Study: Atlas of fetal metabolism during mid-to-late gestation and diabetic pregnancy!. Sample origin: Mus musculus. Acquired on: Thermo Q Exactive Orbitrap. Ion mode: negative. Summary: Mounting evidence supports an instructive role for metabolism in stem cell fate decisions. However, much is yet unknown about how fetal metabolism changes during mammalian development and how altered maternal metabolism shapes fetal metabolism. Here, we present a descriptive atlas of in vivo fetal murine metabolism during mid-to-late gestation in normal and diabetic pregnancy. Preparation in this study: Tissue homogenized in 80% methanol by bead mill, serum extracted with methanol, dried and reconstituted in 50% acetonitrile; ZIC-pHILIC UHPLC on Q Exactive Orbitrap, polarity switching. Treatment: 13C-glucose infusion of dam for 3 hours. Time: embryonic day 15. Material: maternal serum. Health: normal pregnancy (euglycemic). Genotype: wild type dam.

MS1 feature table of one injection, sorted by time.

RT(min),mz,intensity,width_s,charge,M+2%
15.84,176.940,2.4e4,70,-,-
15.84,240.889,2.0e4,176,-,-
15.84,95.004,2.0e4,70,-,-
15.84,542.789,1.9e4,46,-,-
15.84,280.881,1.9e4,46,-,-
15.84,386.846,1.8e4,49,-,-
15.84,392.833,1.6e4,88,-,-
15.84,486.820,1.6e4,32,-,-
15.84,282.910,1.4e4,189,-,-
15.84,194.963,1.4e4,81,-,-
15.84,393.955,1.2e4,42,-,-
15.90,376.859,8.9e4,57,-,-
15.90,294.910,6.0e4,85,-,-
15.90,460.841,3.8e4,42,-,-
15.90,420.851,2.3e4,120,-,-
15.90,476.816,1.6e4,70,-,-
15.90,312.882,1.6e4,35,-,-
15.90,526.814,1.6e4,28,-,-
15.90,326.850,1.5e4,46,-,-
15.90,373.852,1.4e4,32,-,-
15.90,246.903,1.2e4,42,-,-
15.96,244.905,1.9e5,42,-,-
15.96,310.876,1.5e5,32,-,-
15.96,224.914,1.1e5,123,-,-
15.96,312.010,7.6e4,77,-,-
15.96,264.907,7.3e4,46,-,-
15.96,377.981,5.9e4,42,-,-
15.96,234.944,5.4e4,49,-,-
15.96,482.822,4.6e4,24,-,-
15.96,342.872,4.0e4,35,-,-
15.96,426.854,3.9e4,28,-,-
15.96,323.873,3.7e4,28,1,-
15.96,288.895,3.2e4,39,-,-
15.96,260.922,3.0e4,39,-,-
15.96,316.892,2.9e4,35,-,-
15.96,343.869,2.8e4,32,-,-
15.96,290.887,2.8e4,25,-,-
15.96,442.830,2.5e4,39,-,-
15.96,365.864,2.4e4,25,-,-
15.96,437.823,2.0e4,35,-,-
15.96,385.860,1.9e4,18,-,-
15.96,386.861,1.7e4,35,-,-
15.96,355.999,1.5e4,70,-,-
15.96,94.982,1.4e4,21,-,-
16.02,182.990,1.2e5,48,-,-
16.02,350.869,1.1e5,25,-,-
16.02,416.840,1.1e5,21,-,-
16.02,448.835,5.4e4,14,-,-
16.02,330.879,5.3e4,28,-,-
16.02,388.863,5.0e4,14,-,-
16.02,300.915,4.5e4,32,-,-
16.02,335.881,4.2e4,14,-,-
16.02,429.836,3.9e4,14,-,-
16.02,160.948,3.5e4,88,-,-
16.02,417.974,3.0e4,28,-,-
16.02,184.953,2.5e4,21,-,-
16.02,382.864,2.5e4,18,-,-
16.02,548.793,2.0e4,28,-,-
16.08,373.883,1.0e5,14,-,-
16.08,370.871,5.5e4,18,-,-
16.08,436.843,5.1e4,18,-,-
16.08,421.848,4.8e4,14,-,-
16.08,318.887,4.2e4,10,-,-
16.08,320.901,4.1e4,17,-,-
16.08,434.854,3.8e4,14,-,-
16.08,540.817,3.6e4,10,-,-
16.08,432.857,3.2e4,14,-,-
16.08,186.112,2.2e4,339,-,-
16.08,249.148,1.9e4,326,-,-
16.13,366.884,8.7e4,20,-,-
16.13,505.830,7.4e4,33,-,-
16.13,417.860,7.3e4,14,-,-
16.13,538.818,6.1e4,13,-,-
16.13,333.897,5.4e4,14,-,-
16.13,101.979,3.1e4,21,-,-
16.13,406.868,3.0e4,14,-,-
16.19,100.957,1.4e5,13,-,-
16.19,558.814,6.5e4,20,-,-
16.19,452.850,5.4e4,17,-,-
16.19,739.756,3.8e4,14,-,-
16.19,439.861,2.7e4,13,-,-
16.24,100.995,3.0e5,17,-,-
16.24,122.930,2.1e5,10,-,-
16.24,696.773,1.3e5,27,-,-
16.24,866.712,7.1e4,20,-,-
16.24,157.086,3.0e4,371,-,-
16.24,243.979,2.8e4,45,-,-
16.30,122.983,3.0e5,13,-,-
16.30,100.996,2.7e5,13,-,-
16.30,791.735,2.4e5,27,-,-
16.30,683.436,2.1e5,24,-,-
16.30,844.719,1.7e5,27,-,-
16.30,134.984,1.6e5,56,-,-
16.30,789.400,1.6e5,24,-,-
16.30,182.897,1.1e5,71,-,-
16.30,749.758,9.4e4,24,-,-
16.30,813.731,8.0e4,24,-,-
16.30,855.721,7.3e4,17,-,-
16.30,580.310,6.6e4,20,-,-
16.30,178.974,6.6e4,30,-,-
16.30,648.114,4.5e4,13,-,-
16.30,184.893,4.1e4,44,-,-
16.30,655.286,3.8e4,14,-,-
16.36,738.753,3.4e5,27,-,-
16.36,632.789,3.2e5,33,1,-
16.36,654.785,2.6e5,27,-,-
16.36,877.704,1.8e5,24,-,-
16.36,767.410,1.5e5,17,-,-
16.36,732.088,1.5e5,24,-,-
16.36,760.749,1.1e5,27,-,-
16.36,873.374,1.1e5,20,-,-
16.36,950.683,9.1e4,20,-,-
16.36,81.989,8.9e4,13,-,-
16.36,772.241,8.7e4,20,-,-
16.36,122.955,8.7e4,30,-,-
16.36,769.766,6.3e4,14,-,-
16.36,122.959,6.1e4,17,-,-
16.41,100.974,4.2e5,23,-,-
16.41,771.740,3.2e5,27,-,-
16.41,188.926,2.2e5,30,-,-
16.41,266.928,2.1e5,33,-,-
16.41,122.960,1.9e5,30,-,-
16.41,802.735,1.8e5,24,-,-
16.41,754.079,1.7e5,24,-,-
16.41,860.043,1.6e5,20,-,-
16.41,188.901,1.6e5,33,-,-
16.41,897.700,1.4e5,27,-,-
16.41,134.970,1.3e5,63,-,-
16.41,184.975,1.0e5,37,-,-
16.41,719.260,1.0e5,27,-,-
16.41,686.273,8.5e4,27,-,-
16.41,312.974,7.9e4,17,-,-
16.41,272.970,6.6e4,17,-,-
16.41,746.750,6.1e4,20,-,-
16.41,158.987,5.6e4,20,-,-
16.47,453.848,4.2e5,20,-,-
16.47,122.962,4.0e5,20,-,-
16.47,295.404,4.0e5,17,-,-
16.47,147.961,3.7e5,30,-,-
16.47,200.956,3.0e5,40,-,-
16.47,166.934,2.9e5,27,-,-
16.47,652.786,2.8e5,17,-,-
16.47,294.850,2.7e5,23,-,-
16.47,182.987,2.7e5,30,-,-
16.47,100.980,2.6e5,23,-,-
16.47,270.941,2.5e5,23,-,-
16.47,590.811,2.4e5,20,-,-
16.47,204.969,2.3e5,30,-,-
16.47,166.898,2.2e5,37,-,-
16.47,526.825,2.1e5,30,-,-
16.47,250.939,2.1e5,27,-,-
16.47,190.953,2.0e5,27,-,-
16.47,334.831,2.0e5,13,-,-
16.47,399.882,1.9e5,20,-,-
16.47,184.940,1.9e5,13,-,-
16.47,166.948,1.9e5,27,-,-
16.47,228.956,1.8e5,33,-,-
16.47,400.782,1.8e5,17,-,-
16.47,334.874,1.8e5,17,-,-
16.47,81.989,1.7e5,27,-,-
16.47,256.926,1.7e5,27,-,-
16.47,303.908,1.7e5,20,-,-
16.47,270.978,1.6e5,27,-,-
16.47,383.887,1.6e5,23,-,-
16.47,310.934,1.6e5,33,-,-
16.47,166.950,1.5e5,27,-,-
16.47,372.892,1.4e5,17,-,-
16.47,150.961,1.4e5,33,-,-
16.47,143.031,1.4e5,33,-,-
16.47,163.993,1.4e5,23,-,-
16.47,206.938,1.3e5,17,-,-
16.47,449.859,1.3e5,20,-,-
16.47,983.668,1.2e5,24,-,-
16.47,489.851,1.2e5,13,-,-
16.47,601.803,1.1e5,27,-,-
16.47,707.767,1.1e5,24,-,-
16.47,131.966,1.1e5,27,-,-
16.47,758.749,1.1e5,17,-,-
16.47,228.884,1.1e5,27,-,-
16.47,207.030,1.1e5,20,-,-
16.47,180.959,1.1e5,30,-,-
16.47,401.083,1.1e5,23,-,-
16.47,202.951,1.1e5,20,-,-
16.47,568.830,1.0e5,20,-,-
16.47,666.277,1.0e5,27,2,-
16.47,188.952,1.0e5,27,-,-
16.47,168.971,1.0e5,37,-,-
16.47,199.954,9.5e4,20,-,-
16.47,376.905,9.5e4,20,-,-
16.47,416.897,8.7e4,13,-,-
16.47,613.295,8.5e4,27,-,-
16.47,362.889,8.1e4,20,-,-
16.47,73.726,8.0e4,17,-,-
16.47,864.713,7.3e4,13,-,-
16.47,139.992,6.8e4,20,-,-
16.47,970.677,6.6e4,20,-,-
16.47,166.926,6.4e4,27,-,-
16.47,91.637,6.4e4,24,-,-
16.47,495.839,4.7e4,13,-,-
16.52,165.972,4.1e5,33,-,-
